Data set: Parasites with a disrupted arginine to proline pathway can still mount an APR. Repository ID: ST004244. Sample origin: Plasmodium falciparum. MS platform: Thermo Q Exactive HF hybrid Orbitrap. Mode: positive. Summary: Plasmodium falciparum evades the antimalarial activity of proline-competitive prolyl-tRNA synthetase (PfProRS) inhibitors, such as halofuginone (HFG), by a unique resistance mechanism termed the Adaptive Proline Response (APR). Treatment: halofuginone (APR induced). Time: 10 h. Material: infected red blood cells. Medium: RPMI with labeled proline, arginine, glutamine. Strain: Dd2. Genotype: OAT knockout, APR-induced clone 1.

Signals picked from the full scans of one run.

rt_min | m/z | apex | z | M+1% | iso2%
1.66 | 686.555 | 5.8e5 | - | - | -
1.67 | 196.170 | 2.6e6 | - | - | -
1.67 | 100.076 | 2.4e6 | - | - | -
1.68 | 610.183 | 1.2e6 | 1 | 48 | 32
1.68 | 532.439 | 6.9e5 | - | - | -
1.68 | 663.453 | 9.0e5 | 1 | 46 | 10
1.69 | 634.540 | 1.3e6 | - | - | -
1.69 | 660.555 | 1.2e6 | 1 | 46 | 3
1.69 | 536.165 | 9.4e5 | 1 | 39 | 26
1.69 | 158.027 | 7.2e5 | - | - | -
1.69 | 662.572 | 5.6e5 | 1 | 44 | -
1.69 | 686.570 | 5.5e5 | 1 | 46 | -
1.69 | 658.540 | 7.4e5 | 1 | 41 | 46
1.69 | 638.571 | 1.7e6 | 1 | 46 | -
1.69 | 612.555 | 6.7e5 | 1 | 41 | 7
1.69 | 632.524 | 4.1e5 | 1 | 43 | -
1.70 | 636.555 | 1.8e6 | 1 | 43 | -
1.70 | 339.289 | 1.4e6 | 1 | 22 | 3
1.70 | 313.273 | 6.6e5 | 1 | 18 | -
1.70 | 610.539 | 6.3e5 | 1 | 37 | -
1.70 | 635.543 | 5.4e5 | - | - | -
1.70 | 640.588 | 4.4e5 | 1 | 54 | 12
1.70 | 341.304 | 3.7e5 | 1 | 20 | -
1.70 | 337.273 | 3.6e5 | 1 | 19 | -
1.72 | 682.362 | 3.1e6 | 1 | 39 | 8
1.72 | 447.346 | 8.0e5 | - | - | -
1.72 | 409.183 | 7.0e5 | 1 | 19 | 21
1.72 | 336.325 | 6.2e5 | 1 | 22 | -
1.72 | 72.702 | 3.7e5 | - | - | -
1.72 | 391.284 | 1.7e6 | 1 | 25 | 4
1.72 | 371.315 | 4.0e5 | 1 | 20 | -
1.74 | 198.185 | 3.1e6 | - | - | -
1.74 | 196.170 | 2.4e6 | - | - | -
1.74 | 201.233 | 9.1e5 | - | - | -
1.75 | 383.330 | 8.1e5 | 1 | 26 | -
1.75 | 556.457 | 5.3e5 | - | - | -
1.76 | 171.138 | 1.1e6 | - | - | -
1.76 | 363.252 | 5.9e5 | - | - | -
1.77 | 528.426 | 2.3e6 | 1 | 31 | 4
1.77 | 526.410 | 6.6e5 | - | - | -
1.77 | 448.363 | 4.7e5 | 1 | 25 | -
1.77 | 403.305 | 4.1e5 | 1 | 24 | -
1.77 | 530.442 | 1.1e6 | 1 | 33 | 7
1.77 | 503.413 | 4.9e5 | - | - | -
1.78 | 172.115 | 1.5e6 | 1 | 9 | 5
1.78 | 251.046 | 5.9e5 | 1 | 17 | -
1.78 | 514.410 | 3.6e5 | - | - | -
1.78 | 516.426 | 3.4e5 | 1 | 31 | -
1.79 | 544.421 | 4.8e5 | 1 | 33 | -
1.79 | 329.153 | 3.6e5 | 1 | 22 | -
1.79 | 149.023 | 1.6e6 | 1 | 9 | -
1.79 | 313.143 | 5.7e5 | 1 | 24 | -
1.79 | 518.405 | 3.9e5 | 1 | 31 | -
1.79 | 425.304 | 3.9e5 | 1 | 34 | -
1.79 | 283.263 | 3.7e5 | 1 | 20 | -
1.80 | 502.410 | 1.6e6 | - | - | -
1.80 | 279.159 | 4.2e5 | 1 | 19 | -
1.80 | 163.075 | 1.5e6 | 1 | 13 | -
1.80 | 343.153 | 5.5e5 | 1 | 20 | -
1.80 | 493.388 | 4.7e5 | - | - | -
1.80 | 116.053 | 4.4e5 | - | - | -
1.80 | 321.166 | 4.3e5 | 1 | 17 | -
1.80 | 713.654 | 4.0e5 | 1 | 54 | -
1.80 | 488.394 | 3.6e5 | - | - | -
1.81 | 229.143 | 8.2e5 | 1 | 15 | -
1.81 | 255.232 | 5.1e5 | 1 | 19 | -
1.81 | 307.226 | 4.1e5 | 1 | 21 | -
1.81 | 512.300 | 1.3e6 | 1 | 34 | 7
1.81 | 269.247 | 5.7e5 | 1 | 19 | -
1.81 | 297.242 | 4.3e5 | - | - | -
1.81 | 327.077 | 3.5e5 | - | - | -
1.82 | 546.285 | 8.2e5 | 1 | 35 | 7
1.82 | 683.607 | 5.9e5 | 1 | 45 | -
1.82 | 478.316 | 4.1e5 | 1 | 28 | -
1.82 | 76.179 | 3.8e5 | - | - | -
1.82 | 325.237 | 6.6e5 | 1 | 22 | -
1.83 | 447.383 | 7.0e5 | 1 | 32 | -
1.83 | 295.226 | 5.0e5 | - | - | -
1.83 | 241.216 | 4.7e5 | - | - | -
1.83 | 149.060 | 4.4e5 | - | - | -
1.84 | 657.592 | 2.1e6 | 1 | 46 | 10
1.84 | 730.681 | 6.6e5 | - | - | -
1.84 | 638.571 | 5.4e5 | - | - | -
1.85 | 250.988 | 1.5e6 | - | - | -
1.85 | 438.227 | 4.2e5 | 1 | 26 | -
1.85 | 612.555 | 3.5e5 | 1 | 43 | -
1.85 | 270.279 | 1.1e6 | 1 | 18 | -
1.85 | 149.096 | 1.1e6 | - | - | -
1.85 | 223.988 | 9.6e5 | - | - | -
1.85 | 227.200 | 6.2e5 | 1 | 15 | -
1.85 | 313.237 | 4.3e5 | 1 | 21 | -
1.85 | 448.305 | 3.6e5 | 1 | 36 | -
1.86 | 376.259 | 4.0e5 | 1 | 25 | -
1.87 | 393.285 | 1.0e6 | 1 | 25 | -
1.87 | 729.649 | 4.6e5 | 1 | 44 | -
1.87 | 278.131 | 4.1e5 | - | - | -
1.88 | 255.159 | 4.3e5 | 1 | 15 | -
1.88 | 203.091 | 1.1e6 | 1 | 11 | -
1.88 | 449.148 | 1.1e6 | - | - | -
1.88 | 699.602 | 6.0e5 | 1 | 50 | -
1.88 | 294.154 | 5.3e5 | 1 | 17 | -
1.88 | 267.195 | 3.4e5 | 1 | 16 | -
1.89 | 277.128 | 3.1e6 | - | - | -
1.89 | 157.049 | 9.2e5 | 1 | 8 | -
1.89 | 522.238 | 6.0e5 | 1 | 26 | -
1.89 | 327.007 | 3.6e5 | - | - | -
1.89 | 295.203 | 3.4e5 | - | - | -
1.89 | 77.956 | 1.1e6 | - | - | -
1.89 | 119.086 | 5.4e5 | - | - | -
1.89 | 322.185 | 4.0e5 | - | - | -
1.89 | 329.005 | 3.7e5 | - | - | -
1.89 | 196.170 | 2.4e6 | - | - | -
1.89 | 78.068 | 5.5e5 | - | - | -
1.89 | 329.149 | 5.3e5 | 1 | 24 | -
1.89 | 78.068 | 3.4e5 | - | - | -
1.91 | 267.172 | 2.5e6 | 1 | 12 | -
1.91 | 196.170 | 2.4e6 | - | - | -
1.91 | 746.676 | 2.0e6 | 1 | 47 | 12
1.91 | 646.612 | 1.6e6 | 1 | 43 | -
1.91 | 77.956 | 1.1e6 | - | - | -
1.91 | 630.618 | 1.0e6 | 1 | 51 | -
1.91 | 98.984 | 7.8e5 | - | - | -
1.91 | 77.957 | 7.2e5 | - | - | -
1.91 | 156.138 | 7.1e5 | - | - | -
1.91 | 622.613 | 4.6e5 | - | - | -
1.91 | 628.602 | 4.5e5 | 1 | 50 | -
1.91 | 211.109 | 4.3e5 | - | - | -
1.91 | 650.644 | 4.2e5 | 1 | 52 | -
1.92 | 174.149 | 4.8e5 | - | - | -
1.92 | 195.138 | 4.6e5 | - | - | -
1.92 | 213.148 | 4.0e5 | - | - | -
1.93 | 119.086 | 6.6e5 | - | - | -
1.93 | 210.112 | 5.1e5 | - | - | -
1.93 | 418.279 | 5.5e5 | 1 | 21 | -
1.93 | 318.190 | 3.4e5 | 1 | 15 | -
1.94 | 99.044 | 4.3e5 | - | - | -
1.94 | 417.336 | 3.5e5 | 1 | 29 | -
1.94 | 566.550 | 5.9e5 | - | - | -
1.94 | 178.086 | 5.3e5 | - | - | -
1.94 | 401.341 | 3.6e5 | - | - | -
1.95 | 135.080 | 1.4e6 | - | - | -
1.95 | 115.075 | 1.2e6 | 1 | 6 | -
1.95 | 139.075 | 4.5e5 | - | - | -
1.95 | 133.064 | 4.5e5 | - | - | -
1.96 | 196.170 | 2.7e6 | - | - | -
1.96 | 568.566 | 1.3e6 | 1 | 43 | -
1.96 | 493.218 | 5.1e5 | 1 | 25 | -
1.96 | 375.154 | 4.7e5 | 1 | 28 | -
1.96 | 100.076 | 2.6e6 | - | - | -
1.96 | 538.519 | 2.6e6 | 1 | 35 | 5
1.96 | 265.003 | 2.3e6 | - | - | -
1.96 | 520.508 | 1.2e6 | 1 | 36 | 12
1.96 | 118.065 | 7.3e5 | - | - | -
1.96 | 274.164 | 3.4e5 | - | - | -
1.97 | 91.054 | 2.0e6 | - | - | -
1.97 | 444.308 | 9.1e5 | 1 | 19 | -
1.97 | 540.535 | 5.5e5 | 1 | 50 | -
1.97 | 366.372 | 4.8e5 | 1 | 30 | -
1.97 | 536.503 | 3.6e5 | - | - | -
1.97 | 107.085 | 2.1e6 | 1 | 10 | -
1.97 | 488.300 | 1.2e6 | 1 | 33 | -
1.97 | 637.623 | 1.0e6 | 1 | 53 | -
1.97 | 239.127 | 7.7e5 | 1 | 18 | -
1.97 | 115.066 | 4.5e5 | - | - | -
1.98 | 196.170 | 2.9e6 | - | - | -
1.98 | 102.128 | 2.7e6 | - | - | -
1.98 | 103.801 | 1.8e6 | - | - | -
1.98 | 103.802 | 1.7e6 | - | - | -
1.98 | 108.058 | 1.1e6 | - | - | -
1.98 | 108.059 | 9.7e5 | - | - | -
1.98 | 118.065 | 9.0e5 | 1 | 14 | -
1.98 | 723.600 | 4.9e5 | 1 | 43 | -
1.98 | 104.052 | 4.8e5 | - | - | -
1.98 | 296.120 | 4.4e5 | - | - | -
1.98 | 104.053 | 4.2e5 | - | - | -
1.98 | 115.067 | 4.0e5 | - | - | -
1.98 | 340.356 | 4.0e5 | - | - | -
1.98 | 439.198 | 3.9e5 | - | - | -
1.98 | 277.106 | 3.5e5 | - | - | -
1.98 | 208.169 | 1.8e6 | - | - | -
1.98 | 458.253 | 3.8e5 | - | - | -
1.99 | 397.200 | 2.9e6 | 1 | 24 | -
1.99 | 295.117 | 2.7e6 | - | - | -
1.99 | 107.085 | 2.3e6 | - | - | -
1.99 | 91.054 | 2.2e6 | 1 | 12 | -
1.99 | 163.075 | 1.1e6 | 1 | 15 | -
1.99 | 269.128 | 8.8e5 | - | - | -
1.99 | 453.167 | 5.5e5 | - | - | -
1.99 | 147.065 | 4.0e5 | - | - | -
2.00 | 133.065 | 1.1e6 | - | - | -
2.00 | 675.674 | 6.0e5 | 1 | 42 | -
2.00 | 105.070 | 5.6e5 | - | - | -
2.00 | 117.070 | 4.3e5 | - | - | -
2.00 | 275.258 | 3.4e5 | - | - | -
2.00 | 254.211 | 6.3e5 | - | - | -
2.00 | 320.206 | 3.9e5 | - | - | -
2.00 | 175.148 | 3.7e5 | - | - | -
2.00 | 192.151 | 3.7e5 | - | - | -
2.00 | 387.192 | 2.9e6 | 1 | 23 | -
2.00 | 209.153 | 2.4e6 | 1 | 16 | -
2.00 | 191.143 | 1.6e6 | 1 | 14 | -
2.00 | 125.090 | 1.5e6 | 1 | 8 | -
2.00 | 209.177 | 6.7e5 | 1 | 17 | -
2.00 | 211.169 | 6.6e5 | - | - | -
2.00 | 163.148 | 6.1e5 | - | - | -
2.00 | 165.091 | 3.6e5 | - | - | -
2.01 | 431.384 | 1.7e6 | 1 | 24 | -
2.01 | 173.132 | 1.3e6 | 1 | 13 | -
2.01 | 247.226 | 9.2e5 | 1 | 16 | -
2.01 | 181.159 | 4.4e5 | - | - | -
2.01 | 227.164 | 4.1e5 | - | - | -
2.01 | 170.154 | 3.7e5 | - | - | -
2.01 | 149.132 | 3.6e5 | - | - | -
2.01 | 192.138 | 1.2e6 | - | - | -
2.01 | 197.173 | 4.7e5 | - | - | -
2.01 | 111.080 | 3.6e5 | - | - | -
2.02 | 310.310 | 1.3e6 | 1 | 28 | -
2.03 | 74.096 | 1.7e6 | - | - | -
2.04 | 443.206 | 4.3e5 | - | - | -
2.04 | 352.232 | 4.1e5 | - | - | -
2.04 | 192.138 | 2.8e6 | 1 | 14 | -
2.04 | 74.096 | 1.6e6 | 1 | 7 | -
2.04 | 415.228 | 5.1e5 | - | - | -
2.04 | 324.201 | 4.4e5 | - | - | -
2.04 | 390.313 | 4.2e5 | - | - | -
2.05 | 196.170 | 3.0e6 | - | - | -
2.05 | 354.336 | 2.9e6 | 1 | 25 | 4
2.05 | 102.128 | 2.8e6 | - | - | -
2.05 | 338.092 | 1.3e6 | 1 | 9 | -
2.05 | 284.294 | 9.4e5 | 1 | 19 | -
2.05 | 501.988 | 8.9e5 | - | - | -
2.05 | 198.149 | 4.6e5 | - | - | -
2.05 | 350.326 | 4.4e5 | 1 | 24 | -
2.05 | 99.044 | 3.7e5 | - | - | -
2.05 | 399.394 | 3.4e5 | - | - | -
2.05 | 237.992 | 1.7e6 | - | - | -
2.05 | 283.050 | 1.2e6 | - | - | -
2.05 | 223.976 | 1.0e6 | - | - | -
2.05 | 266.000 | 6.2e5 | - | - | -
2.05 | 282.029 | 5.5e5 | - | - | -
2.06 | 74.096 | 1.5e6 | 1 | 7 | -
2.06 | 451.172 | 4.7e5 | - | - | -
2.06 | 397.378 | 4.1e5 | - | - | -
2.06 | 100.076 | 3.2e6 | - | - | -
2.06 | 474.248 | 1.3e6 | 1 | 24 | -
2.06 | 228.232 | 8.8e5 | - | - | -
2.06 | 249.206 | 8.5e5 | 1 | 14 | -
2.06 | 256.118 | 7.5e5 | 1 | 12 | -
2.06 | 224.092 | 4.4e5 | - | - | -
2.06 | 422.150 | 3.6e5 | - | - | -
2.07 | 120.089 | 5.7e5 | - | - | -
2.07 | 445.185 | 3.0e6 | 1 | 26 | 4
2.07 | 277.200 | 1.2e6 | - | - | -
2.07 | 171.138 | 1.1e6 | 1 | 11 | -
2.07 | 294.227 | 1.1e6 | 1 | 13 | -
2.07 | 336.310 | 1.0e6 | 1 | 19 | -
2.07 | 319.284 | 7.2e5 | 1 | 22 | -
2.07 | 717.613 | 6.9e5 | 1 | 56 | -
2.07 | 256.263 | 5.6e5 | 1 | 19 | -
2.07 | 307.247 | 5.2e5 | - | - | -
2.08 | 494.192 | 3.6e5 | - | - | -
2.08 | 308.279 | 1.7e6 | 1 | 18 | -
2.08 | 368.315 | 5.4e5 | - | - | -
2.08 | 322.295 | 5.3e5 | - | - | -
2.08 | 366.300 | 5.3e5 | - | - | -
2.08 | 305.268 | 4.7e5 | - | - | -
2.08 | 170.118 | 4.7e5 | - | - | -
2.08 | 75.737 | 4.6e5 | - | - | -
2.09 | 291.252 | 1.6e6 | 1 | 17 | -
2.09 | 324.289 | 6.3e5 | 1 | 27 | -
2.09 | 221.138 | 5.3e5 | - | - | -
2.09 | 225.148 | 3.8e5 | - | - | -
2.09 | 294.263 | 3.6e5 | - | - | -
2.09 | 233.175 | 3.4e5 | - | - | -
2.09 | 703.296 | 3.4e5 | 1 | 29 | -
2.09 | 336.326 | 3.1e6 | 1 | 22 | -
2.09 | 153.077 | 7.0e5 | - | - | -
2.09 | 279.180 | 6.8e5 | - | - | -
2.09 | 235.190 | 6.3e5 | - | - | -
2.09 | 370.331 | 5.9e5 | - | - | -
2.09 | 368.264 | 5.7e5 | - | - | -
2.09 | 200.201 | 5.3e5 | - | - | -
2.09 | 380.336 | 4.7e5 | - | - | -
2.09 | 490.243 | 4.6e5 | 1 | 25 | -
2.09 | 277.237 | 4.4e5 | - | - | -
2.09 | 394.352 | 4.2e5 | - | - | -
2.09 | 354.248 | 3.9e5 | - | - | -
2.10 | 183.078 | 2.5e6 | 1 | 6 | -
2.10 | 195.088 | 2.0e6 | 1 | 10 | -
2.10 | 123.081 | 1.8e6 | - | - | -
2.10 | 476.264 | 1.0e6 | 1 | 27 | -
2.10 | 293.195 | 9.6e5 | 1 | 14 | 16
2.10 | 101.060 | 8.4e5 | - | - | -
2.10 | 175.148 | 4.9e5 | - | - | -
2.10 | 283.144 | 4.9e5 | - | - | -
2.10 | 137.096 | 4.4e5 | - | - | -
2.10 | 350.305 | 4.1e5 | - | - | -
2.10 | 258.206 | 3.8e5 | - | - | -
2.10 | 424.363 | 3.7e5 | - | - | -
2.10 | 155.047 | 3.4e5 | - | - | -
2.10 | 458.347 | 3.4e5 | - | - | -
2.10 | 172.170 | 2.0e6 | 1 | 11 | -
2.10 | 328.320 | 1.7e6 | 1 | 24 | -
2.10 | 326.305 | 1.5e6 | 1 | 21 | -
2.10 | 166.086 | 6.2e5 | - | - | -
2.10 | 133.065 | 5.6e5 | - | - | -
2.10 | 181.122 | 5.2e5 | - | - | -
2.10 | 235.154 | 4.9e5 | - | - | -
2.10 | 153.091 | 4.6e5 | - | - | -
2.10 | 347.160 | 4.2e5 | - | - | -
2.10 | 443.170 | 4.1e5 | - | - | -
2.11 | 301.118 | 2.5e6 | 1 | 15 | -
2.11 | 279.093 | 2.5e6 | 1 | 18 | -
2.11 | 300.289 | 2.5e6 | 1 | 18 | -
2.11 | 255.113 | 2.2e6 | - | - | -
2.11 | 315.133 | 2.1e6 | 1 | 18 | -
2.11 | 181.026 | 1.8e6 | - | - | -
2.11 | 297.133 | 1.6e6 | 1 | 15 | -
2.11 | 333.144 | 1.4e6 | 1 | 20 | -
2.11 | 171.149 | 1.3e6 | 1 | 10 | -
2.11 | 172.133 | 1.3e6 | 1 | 10 | -
2.11 | 107.070 | 1.3e6 | - | - | -
2.11 | 242.211 | 1.1e6 | 1 | 14 | -
2.11 | 97.065 | 1.0e6 | - | - | -
2.11 | 95.085 | 9.9e5 | - | - | -
2.11 | 211.169 | 9.7e5 | 1 | 14 | -
2.11 | 193.159 | 9.6e5 | 1 | 15 | -
2.11 | 603.535 | 8.9e5 | 1 | 50 | -
2.11 | 109.101 | 8.5e5 | - | - | -
2.11 | 377.170 | 8.4e5 | 1 | 19 | -
2.11 | 256.227 | 8.2e5 | 1 | 23 | -
2.11 | 212.165 | 7.8e5 | - | - | -
2.11 | 155.107 | 7.1e5 | - | - | -
2.11 | 183.102 | 6.8e5 | - | - | -
2.11 | 200.165 | 6.7e5 | - | - | -
2.11 | 211.133 | 6.5e5 | - | - | -
2.11 | 245.194 | 6.3e5 | - | - | -
2.11 | 361.139 | 6.2e5 | 1 | 22 | -
2.11 | 141.091 | 6.2e5 | - | - | -
2.11 | 121.101 | 6.1e5 | - | - | -
2.11 | 167.107 | 6.0e5 | - | - | -
2.11 | 329.149 | 5.9e5 | 1 | 21 | -
2.11 | 577.519 | 5.8e5 | 1 | 47 | -
2.11 | 375.154 | 5.8e5 | - | - | -
2.11 | 313.273 | 5.7e5 | - | - | -
2.11 | 343.187 | 5.4e5 | - | - | -
2.11 | 212.092 | 5.1e5 | - | - | -
2.11 | 169.086 | 5.1e5 | - | - | -
2.11 | 361.175 | 4.8e5 | - | - | -
2.11 | 601.519 | 4.8e5 | - | - | -
2.11 | 345.144 | 4.5e5 | - | - | -
2.11 | 282.279 | 4.4e5 | - | - | -
2.11 | 251.164 | 4.4e5 | - | - | -
2.11 | 476.191 | 4.4e5 | - | - | -
2.11 | 298.274 | 4.3e5 | - | - | -
2.11 | 296.258 | 4.2e5 | - | - | -
2.11 | 413.195 | 4.2e5 | - | - | -
2.11 | 230.175 | 4.1e5 | - | - | -
2.11 | 427.175 | 4.1e5 | - | - | -
2.11 | 258.097 | 4.0e5 | - | - | -
2.11 | 139.112 | 4.0e5 | - | - | -
2.11 | 391.149 | 3.9e5 | - | - | -
2.11 | 460.196 | 3.7e5 | - | - | -
2.11 | 438.378 | 3.7e5 | - | - | -
2.11 | 197.117 | 3.6e5 | - | - | -
2.11 | 391.053 | 3.6e5 | - | - | -
2.11 | 227.128 | 3.4e5 | - | - | -
2.11 | 512.239 | 3.4e5 | - | - | -
2.11 | 147.931 | 1.9e6 | - | - | -
2.11 | 188.958 | 1.8e6 | - | - | -
2.11 | 149.931 | 1.8e6 | - | - | -
2.11 | 89.060 | 6.7e5 | - | - | -
2.11 | 217.107 | 4.8e5 | - | - | -
2.11 | 230.102 | 4.0e5 | - | - | -
2.11 | 216.196 | 3.5e5 | - | - | -
2.12 | 190.957 | 1.7e6 | - | - | -
2.12 | 207.159 | 1.2e6 | 1 | 13 | -
2.12 | 339.289 | 4.3e5 | 1 | 23 | -
2.14 | 236.114 | 3.4e5 | - | - | -
2.15 | 158.027 | 1.7e6 | - | - | -
2.15 | 216.085 | 9.8e5 | 1 | 12 | -
2.15 | 141.000 | 6.5e5 | - | - | -
2.16 | 728.168 | 1.0e6 | 1 | 38 | -
2.16 | 187.225 | 1.0e6 | - | - | -
2.18 | 250.988 | 2.3e6 | - | - | -
2.19 | 499.057 | 6.0e5 | - | - | -
2.19 | 497.060 | 4.8e5 | - | - | -
2.19 | 285.046 | 4.6e5 | - | - | -
2.19 | 342.044 | 4.5e5 | - | - | -
2.19 | 709.072 | 3.6e5 | - | - | -
2.19 | 338.050 | 1.4e6 | - | - | -
2.19 | 340.047 | 1.0e6 | - | - | -
2.19 | 713.066 | 8.8e5 | - | - | -
2.19 | 446.053 | 7.9e5 | - | - | -
2.19 | 444.056 | 7.0e5 | - | - | -
2.19 | 177.043 | 5.0e5 | - | - | -
2.19 | 179.041 | 4.5e5 | - | - | -
2.20 | 711.069 | 7.6e5 | - | - | -
2.20 | 715.063 | 6.9e5 | - | - | -
2.20 | 448.050 | 5.5e5 | - | - | -
